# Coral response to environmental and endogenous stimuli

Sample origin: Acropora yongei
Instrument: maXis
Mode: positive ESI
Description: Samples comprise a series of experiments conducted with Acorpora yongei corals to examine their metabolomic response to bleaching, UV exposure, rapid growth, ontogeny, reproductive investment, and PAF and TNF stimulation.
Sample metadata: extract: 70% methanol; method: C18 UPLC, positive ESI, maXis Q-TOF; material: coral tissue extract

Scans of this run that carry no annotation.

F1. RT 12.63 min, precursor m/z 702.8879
mz,intensity
226.952,999
362.925,297
430.915,121
158.965,116
294.939,89
227.951,63
228.956,47
160.970,42
431.928,31
174.942,28
423.890,28
159.970,24
312.194,24
364.914,23
498.897,23
363.327,23
130.025,23
632.370,23
638.858,22
699.620,22
364.941,21
434.901,21

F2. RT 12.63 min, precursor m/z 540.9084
mz,intensity
200.951,999
135.006,283
226.949,255
202.989,229
538.415,225
158.961,220
265.956,192
293.065,157
223.061,124
155.985,119
201.958,115
351.218,115
191.108,112
132.964,110
242.942,110
357.162,108
539.330,108
237.112,105
270.985,105
538.346,105
230.935,101
221.121,98

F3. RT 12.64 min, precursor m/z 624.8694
mz,intensity
226.950,999
216.925,489
434.893,362
158.964,274
265.957,268
422.875,206
218.917,195
243.936,189
217.927,183
472.900,177
200.956,171
476.891,165
487.409,162
336.927,156
623.324,153
351.968,150
228.955,147
463.243,147
312.324,141
387.004,141
268.940,136
502.873,136

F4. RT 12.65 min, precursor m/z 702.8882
mz,intensity
226.953,999
362.928,372
158.965,177
430.917,160
294.940,154
363.926,60
498.891,52
227.963,50
431.914,46
295.945,38
566.898,37
162.048,37
502.874,31
371.894,29
375.937,28
200.947,27
461.400,26
405.974,25
499.924,24
174.929,24
386.939,24
190.928,23

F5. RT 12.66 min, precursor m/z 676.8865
mz,intensity
336.924,999
404.917,420
265.972,381
362.928,368
200.952,260
226.949,224
540.883,189
430.915,174
406.957,165
401.944,152
608.868,147
472.902,143
515.873,134
641.115,134
523.122,130
267.969,123
218.925,121
434.035,119
460.417,119
363.939,117
469.933,117
474.964,117

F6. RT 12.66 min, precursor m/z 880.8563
mz,intensity
226.953,999
217.104,331
540.900,302
472.908,292
608.874,286
362.915,218
158.967,199
242.924,193
265.967,193
605.894,186
541.914,183
362.953,180
430.910,177
315.011,173
610.883,167
815.006,167
625.848,161
541.881,157
379.920,154
612.960,154
537.918,151
678.887,151

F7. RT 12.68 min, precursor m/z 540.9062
mz,intensity
200.951,999
226.946,239
471.780,176
202.997,171
509.859,171
407.141,168
132.990,157
497.314,151
159.972,149
107.961,146
471.300,146
136.011,138
201.955,135
500.136,135
158.964,132
367.264,129
197.973,121
277.138,121
456.874,121
268.936,118
208.944,116
265.952,116

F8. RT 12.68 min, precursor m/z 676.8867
mz,intensity
404.911,999
336.925,929
226.953,528
271.984,398
200.950,371
270.978,364
474.947,354
472.899,348
540.892,334
158.965,311
363.930,277
465.215,217
673.418,200
674.529,197
514.886,187
309.983,184
319.224,184
266.966,177
378.915,177
401.969,177
325.093,170
405.925,167

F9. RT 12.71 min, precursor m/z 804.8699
mz,intensity
226.950,999
430.916,606
362.923,510
770.828,368
498.894,325
736.666,278
702.856,275
566.887,221
160.970,214
634.871,207
514.886,203
437.186,200
469.918,200
466.912,185
476.929,182
472.897,178
676.861,178
710.823,178
529.800,175
543.942,175
603.944,171
669.858,171

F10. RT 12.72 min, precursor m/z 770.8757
mz,intensity
226.950,999
362.926,518
430.914,391
294.936,181
431.921,67
158.965,65
363.935,49
634.888,43
640.841,42
224.028,35
498.895,34
90.973,34
711.662,34
305.201,33
636.957,33
770.874,32
228.950,31
296.937,31
592.874,31
490.868,30
155.101,30
242.936,29

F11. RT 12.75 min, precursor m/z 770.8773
mz,intensity
226.977,999
362.966,368
430.964,304
158.984,191
294.973,159
498.956,87
227.980,85
431.968,64
566.952,40
432.976,39
430.418,37
573.224,37
271.093,36
352.939,35
363.961,30
401.991,30
294.002,29
549.231,27
266.999,27
336.964,26
361.735,26
364.971,26

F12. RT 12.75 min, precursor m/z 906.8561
mz,intensity
430.965,999
362.968,958
498.960,494
566.950,441
226.978,410
158.980,385
432.961,254
294.972,213
634.962,198
499.963,187
431.968,180
838.918,127
838.987,112
582.929,103
429.497,101
352.924,95
363.984,94
777.914,90
465.264,88
567.933,88
265.999,86
420.944,84

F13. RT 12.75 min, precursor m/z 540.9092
mz,intensity
200.976,999
158.984,551
226.979,424
135.018,225
150.150,162
446.962,156
201.981,146
242.979,146
177.116,143
202.984,140
539.336,140
242.948,130
265.991,130
321.262,119
227.976,117
353.231,117
159.983,114
310.965,114
268.970,111
311.330,111
538.343,111
294.979,109

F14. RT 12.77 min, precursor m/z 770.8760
mz,intensity
226.978,999
362.968,419
430.964,345
294.973,226
363.978,122
158.982,112
566.954,104
431.977,65
498.952,50
489.428,50
90.991,47
571.930,45
637.629,42
271.005,41
376.982,40
401.983,39
462.958,39
295.977,38
558.958,37
706.948,35
548.975,34
227.976,34

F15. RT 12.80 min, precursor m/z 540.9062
mz,intensity
200.952,999
129.989,356
135.004,193
539.359,179
226.951,158
295.941,154
336.911,149
392.249,133
420.848,133
252.869,131
173.120,126
321.044,124
140.962,113
265.959,110
162.940,108
475.267,108
175.029,106
75.047,103
371.142,99
202.958,96
372.351,94
90.984,92

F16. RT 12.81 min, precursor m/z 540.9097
mz,intensity
200.952,999
129.987,307
158.964,223
135.002,192
539.259,149
226.953,147
201.181,133
201.956,131
351.167,126
265.962,120
471.246,120
243.949,108
203.773,106
198.949,99
206.892,95
227.968,90
123.039,83
408.162,81
410.873,81
197.973,72
356.889,70
373.170,52

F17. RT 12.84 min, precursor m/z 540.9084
mz,intensity
200.954,999
226.954,186
539.303,135
158.970,129
498.318,123
323.165,112
211.126,110
191.039,108
393.132,104
508.431,101
135.000,99
270.973,91
410.049,89
425.280,89
429.143,87
538.370,85
129.985,84
353.841,84
202.959,82
243.954,82
315.229,80
267.066,78

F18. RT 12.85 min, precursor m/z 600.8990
mz,intensity
226.952,999
362.929,560
158.964,370
294.945,250
598.919,208
200.948,202
430.910,196
326.903,179
265.955,176
236.125,171
598.408,171
347.090,168
488.860,162
284.978,151
327.913,151
214.089,148
498.903,148
566.882,148
288.976,142
160.977,140
329.966,140
325.193,137

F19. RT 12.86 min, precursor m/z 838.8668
mz,intensity
226.952,999
430.918,960
362.928,871
498.904,293
294.940,218
566.890,160
634.886,133
431.916,126
158.965,125
702.854,85
381.307,80
227.959,77
407.127,75
265.963,74
412.914,74
567.898,71
228.956,69
569.390,69
423.172,67
500.958,67
624.874,67
430.131,65

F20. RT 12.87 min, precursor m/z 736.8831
mz,intensity
226.952,999
430.916,556
362.926,376
200.950,281
498.904,278
158.966,275
634.885,232
470.931,217
566.884,189
228.947,180
460.875,177
221.232,171
472.894,168
336.932,165
635.872,162
294.944,159
339.097,159
702.859,159
294.178,156
447.910,156
462.868,153
515.904,153

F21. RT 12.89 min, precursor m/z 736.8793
mz,intensity
226.950,999
430.916,604
566.888,440
362.927,433
498.900,323
395.051,240
135.058,216
90.977,203
604.560,203
150.130,196
225.985,189
216.923,182
270.986,182
468.939,182
299.005,179
464.839,179
624.829,179
158.961,172
362.977,172
381.291,168
294.934,161
361.276,155

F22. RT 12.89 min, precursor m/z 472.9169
mz,intensity
200.953,999
158.963,191
197.978,191
134.998,130
226.947,115
410.870,100
217.096,98
312.943,97
336.926,97
311.926,92
162.994,90
471.324,90
249.153,88
201.960,85
292.124,83
470.457,83
268.960,78
413.270,73
262.084,72
426.277,68
134.982,58
270.983,58

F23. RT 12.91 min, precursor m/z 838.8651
mz,intensity
430.914,999
226.953,962
362.928,744
498.908,340
294.939,224
431.917,114
634.902,112
158.964,105
566.891,100
702.873,97
432.920,93
838.861,93
363.926,84
434.915,82
265.972,67
228.954,66
770.856,65
335.091,63
499.986,62
181.081,60
507.853,60
567.902,60

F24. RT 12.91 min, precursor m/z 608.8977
mz,intensity
200.953,999
226.951,307
158.963,291
336.923,271
135.005,223
227.953,208
265.968,182
270.972,180
197.973,140
243.949,127
242.924,116
202.964,104
175.954,102
447.876,102
607.369,101
268.960,99
236.135,96
276.936,87
502.869,87
200.981,86
201.953,86
249.114,86

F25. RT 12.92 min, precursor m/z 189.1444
mz,intensity
134.098,999
149.120,784
159.096,353
150.125,275
158.098,242
120.083,197
149.091,174
135.095,165
160.108,150
172.113,144
132.083,141
117.054,129
173.115,117
174.115,105
146.100,96
147.098,96

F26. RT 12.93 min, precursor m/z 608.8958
mz,intensity
200.952,999
226.953,487
249.183,132
243.934,122
198.994,115
242.933,115
265.962,115
435.192,113
227.953,111
492.320,109
106.967,107
158.963,105
202.989,105
294.942,105
355.067,105
251.163,103
340.357,101
201.958,97
263.188,97
606.896,97
363.915,94
135.001,92

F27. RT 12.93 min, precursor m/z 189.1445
mz,intensity
149.120,999
134.095,745
135.102,334
173.108,270
174.126,218
150.123,193
175.099,183
148.111,180
158.097,170
160.109,151
175.118,145
108.909,141
145.074,122
151.002,100
161.896,96
146.097,71
65.908,64
134.144,51

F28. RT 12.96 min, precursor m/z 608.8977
mz,intensity
200.951,999
226.949,267
158.960,208
336.922,206
270.978,175
173.080,168
243.944,157
578.353,157
201.954,154
174.981,152
570.872,152
556.832,150
197.077,145
606.443,136
268.942,131
265.963,129
606.705,129
293.152,126
211.031,122
267.153,119
337.930,117
388.245,117

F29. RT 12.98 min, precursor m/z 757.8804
mz,intensity
226.950,999
352.900,407
158.963,381
430.917,270
404.923,247
336.925,244
420.888,234
135.003,221
409.202,211
359.173,205
540.894,205
268.939,202
634.867,199
218.915,192
267.964,192
226.884,189
265.954,185
362.927,182
330.851,172
397.237,172
197.972,166
294.937,163

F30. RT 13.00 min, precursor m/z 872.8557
mz,intensity
226.951,999
430.912,380
294.946,234
566.888,195
666.835,195
702.877,164
472.899,155
364.937,138
447.924,133
600.880,133
270.966,125
197.077,122
212.111,120
499.916,118
660.526,118
530.875,114
362.930,111
296.978,107
498.886,107
498.925,107
462.850,105
235.120,103

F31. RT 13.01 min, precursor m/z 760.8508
mz,intensity
226.951,999
362.926,478
352.895,318
420.876,293
430.907,221
158.964,217
294.936,215
336.926,215
354.890,201
421.904,178
418.888,173
283.062,143
544.916,143
151.085,136
394.896,131
413.262,131
472.909,129
218.922,125
541.890,125
90.978,122
676.849,122
471.187,120

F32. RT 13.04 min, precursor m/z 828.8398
mz,intensity
226.952,999
430.915,888
420.888,539
216.925,432
158.963,335
362.926,329
352.901,309
488.873,305
472.913,298
294.940,285
331.110,215
218.919,211
242.930,211
336.933,208
136.009,201
353.887,201
575.783,194
474.950,188
265.965,178
320.043,174
334.952,171
200.958,168

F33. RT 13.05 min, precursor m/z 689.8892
mz,intensity
226.971,999
158.982,743
362.973,570
420.926,516
498.963,403
265.984,295
352.929,282
431.954,282
362.960,263
546.896,256
336.971,253
608.936,247
566.935,240
430.954,234
284.932,227
437.924,218
540.946,211
420.998,195
197.989,192
687.423,186
226.792,170
338.959,170

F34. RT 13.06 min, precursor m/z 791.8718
mz,intensity
226.973,999
90.985,209
430.952,192
404.213,183
432.373,183
744.905,180
702.939,171
608.927,165
658.961,163
244.949,157
265.987,157
362.960,157
518.048,157
532.898,157
336.943,154
540.936,154
676.917,151
158.977,148
634.916,145
674.031,142
558.900,139
630.581,139

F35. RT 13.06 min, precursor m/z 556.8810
mz,intensity
226.974,999
200.972,423
216.945,314
158.980,279
218.934,136
224.121,132
338.945,122
217.951,118
477.106,111
242.959,109
295.182,109
523.325,105
160.986,103
319.180,103
371.265,103
406.955,103
434.980,103
250.200,101
336.946,93
407.184,93
150.137,91
276.949,89

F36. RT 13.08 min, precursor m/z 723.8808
mz,intensity
227.013,999
431.033,458
363.032,371
159.009,286
677.060,229
405.029,212
567.046,201
522.015,188
271.056,166
473.041,159
140.109,144
337.024,142
338.040,140
507.479,140
541.050,133
429.300,129
295.028,126
449.071,126
121.094,124
135.046,120
432.033,113
448.035,113

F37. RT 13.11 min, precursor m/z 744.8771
mz,intensity
337.081,999
201.044,885
405.102,616
227.055,603
473.121,286
363.096,272
159.036,266
431.111,256
379.103,169
266.081,166
243.049,147
414.480,127
311.073,122
269.066,117
515.117,114
516.126,114
541.149,111
339.100,108
379.078,95
635.165,94
334.111,92
312.054,89

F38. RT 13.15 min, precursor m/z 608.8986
mz,intensity
200.952,999
226.951,120
336.926,117
158.961,88
446.906,43
430.926,37
268.940,37
404.911,34
378.909,31
201.969,31
385.697,30
378.942,29
174.948,28
307.140,28
106.948,27
476.877,27
402.839,27
270.928,25
247.132,24
270.865,24
243.936,23
421.390,23

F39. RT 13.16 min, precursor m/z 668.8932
mz,intensity
226.953,999
430.912,665
498.901,636
362.927,512
158.963,289
566.887,260
294.937,203
431.909,176
635.875,112
306.907,91
91.981,88
363.920,87
463.230,85
499.897,83
336.933,82
561.870,82
466.899,80
227.954,79
200.954,77
520.873,76
627.864,76
402.767,74

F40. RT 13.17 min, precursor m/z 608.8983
mz,intensity
200.952,999
226.950,246
336.925,232
158.965,73
310.928,66
202.965,55
268.938,50
129.984,48
348.248,47
474.932,47
235.130,46
174.997,45
201.961,42
434.880,40
446.915,38
458.884,38
510.767,37
363.919,36
249.173,35
492.863,35
227.968,34
299.054,34

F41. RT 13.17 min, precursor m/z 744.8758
mz,intensity
336.927,999
226.952,554
472.899,405
200.953,393
404.911,331
362.924,140
430.918,134
381.300,115
582.881,115
498.908,108
176.937,105
355.130,100
174.949,91
242.922,91
400.884,88
158.961,85
330.910,85
336.834,84
338.945,84
741.320,84
388.867,80
263.775,78

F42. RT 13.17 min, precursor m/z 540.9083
mz,intensity
200.952,999
226.951,185
158.962,115
336.927,73
227.951,67
230.931,52
270.976,49
373.896,48
201.954,46
267.978,42
378.908,42
242.944,41
270.892,41
236.934,40
306.879,40
267.092,40
351.185,40
268.936,39
290.868,39
220.940,38
279.199,38
311.937,38

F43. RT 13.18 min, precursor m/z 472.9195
mz,intensity
200.952,999
226.949,318
174.950,204
158.960,184
178.958,181
238.908,143
374.877,132
242.935,130
198.923,128
135.004,114
195.055,110
179.099,105
183.189,105
136.857,103
292.901,99
330.881,99
397.790,99
471.275,96
471.326,96
132.960,90
201.961,90
313.155,87

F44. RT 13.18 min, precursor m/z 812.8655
mz,intensity
404.912,999
336.924,982
226.950,759
472.904,749
158.965,544
540.893,520
200.952,459
362.927,410
242.922,356
417.010,240
294.941,236
402.899,229
650.858,226
135.177,198
339.033,198
240.905,192
566.891,192
430.911,188
718.850,188
272.982,185
406.912,185
176.972,181

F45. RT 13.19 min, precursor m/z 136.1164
mz,intensity
121.088,999
120.079,798
134.101,278
122.093,214
107.078,128
106.064,117
92.054,105
119.072,90
118.064,86
132.083,86
106.858,77
108.123,33
107.134,31

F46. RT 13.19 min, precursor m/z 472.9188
mz,intensity
200.951,999
226.955,310
158.962,258
310.923,173
293.914,144
339.162,140
236.917,137
245.870,135
195.102,128
162.942,125
223.130,125
262.933,125
174.947,120
334.891,113
306.904,111
140.063,108
244.891,108
270.965,106
340.310,106
304.864,104
413.115,104
417.190,104

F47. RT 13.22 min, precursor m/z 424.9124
mz,intensity
220.935,999
163.939,273
204.959,234
152.948,211
189.958,205
242.897,199
311.299,185
221.937,182
261.143,182
304.848,169
244.911,166
90.977,163
237.110,163
350.884,163
365.228,163
423.237,163
247.118,160
272.888,160
200.953,146
216.934,146
289.926,146
158.968,143

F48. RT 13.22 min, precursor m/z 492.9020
mz,intensity
220.935,999
288.922,596
226.954,300
221.930,215
269.130,172
205.090,159
204.957,154
363.792,148
372.944,146
227.903,143
266.895,143
261.892,140
422.938,140
435.181,140
222.943,138
242.060,138
271.892,138
358.885,138
304.914,135
365.856,135
218.058,132
288.853,132

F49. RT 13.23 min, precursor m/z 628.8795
mz,intensity
288.923,999
226.954,269
220.936,263
352.922,219
158.964,217
200.953,173
512.832,157
356.910,145
530.820,104
541.850,103
489.778,101
465.840,91
255.061,90
345.122,88
362.919,88
290.932,87
306.905,85
300.910,83
451.156,82
106.947,78
289.918,78
400.894,78

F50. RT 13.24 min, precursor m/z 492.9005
mz,intensity
220.934,999
288.925,478
309.886,180
188.924,177
226.954,177
490.319,177
181.078,175
90.975,172
158.964,166
491.346,166
266.906,158
448.256,158
292.916,152
336.806,152
258.915,146
491.288,146
260.943,141
354.880,141
436.851,141
250.895,138
422.815,138
422.843,138

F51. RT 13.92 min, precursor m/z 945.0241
mz,intensity
696.228,999
674.653,768
806.678,768
841.607,634
745.737,519
778.591,442
935.575,442
752.704,403
